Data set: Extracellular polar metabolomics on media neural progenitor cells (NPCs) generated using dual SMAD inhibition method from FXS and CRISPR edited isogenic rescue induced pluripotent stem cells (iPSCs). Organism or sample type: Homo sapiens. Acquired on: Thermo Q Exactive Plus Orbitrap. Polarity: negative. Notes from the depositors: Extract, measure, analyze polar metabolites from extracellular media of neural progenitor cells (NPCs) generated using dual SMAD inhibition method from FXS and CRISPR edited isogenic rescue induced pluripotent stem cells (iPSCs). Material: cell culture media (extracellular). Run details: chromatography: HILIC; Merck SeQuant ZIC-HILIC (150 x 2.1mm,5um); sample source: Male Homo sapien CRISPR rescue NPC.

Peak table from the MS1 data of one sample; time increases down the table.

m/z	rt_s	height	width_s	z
263.161	603	1.8e5	11	1
469.204	603	1.2e5	9	1
172.969	603	1.1e5	13	-
153.030	603	7.0e4	19	-
156.066	603	6.7e4	17	-
481.117	603	6.6e4	13	-
154.050	603	5.7e4	16	-
155.045	603	5.7e4	13	-
75.007	604	6.5e5	24	-
145.097	604	1.6e5	19	-
94.970	604	8.7e4	11	-
199.073	604	8.2e4	7	-
217.072	604	7.5e4	20	-
177.041	604	6.1e4	17	-
282.111	604	2.2e5	31	1
80.964	605	5.7e5	78	-
185.046	605	7.9e4	14	-
176.046	605	7.2e4	21	-
190.062	605	6.2e4	9	-
147.055	605	6.2e4	13	-
115.029	605	6.0e4	7	-
149.035	605	6.0e4	13	-
197.093	605	5.7e4	16	-
117.045	605	5.5e4	9	-
76.971	605	5.4e4	6	-
283.104	607	7.7e4	23	-
215.980	607	6.9e4	7	-
131.045	607	5.6e4	16	-
234.921	608	5.2e5	97	-
74.992	608	2.0e5	19	-
94.976	608	1.8e5	11	-
233.086	608	1.7e5	37	1
193.090	608	1.1e5	49	-
251.097	609	3.3e5	30	-
91.029	610	4.6e5	6	-
158.126	610	6.0e4	60	-
87.007	611	5.2e5	50	-
120.065	611	4.9e5	73	-
429.056	613	9.4e4	13	1
265.093	613	6.1e4	26	-
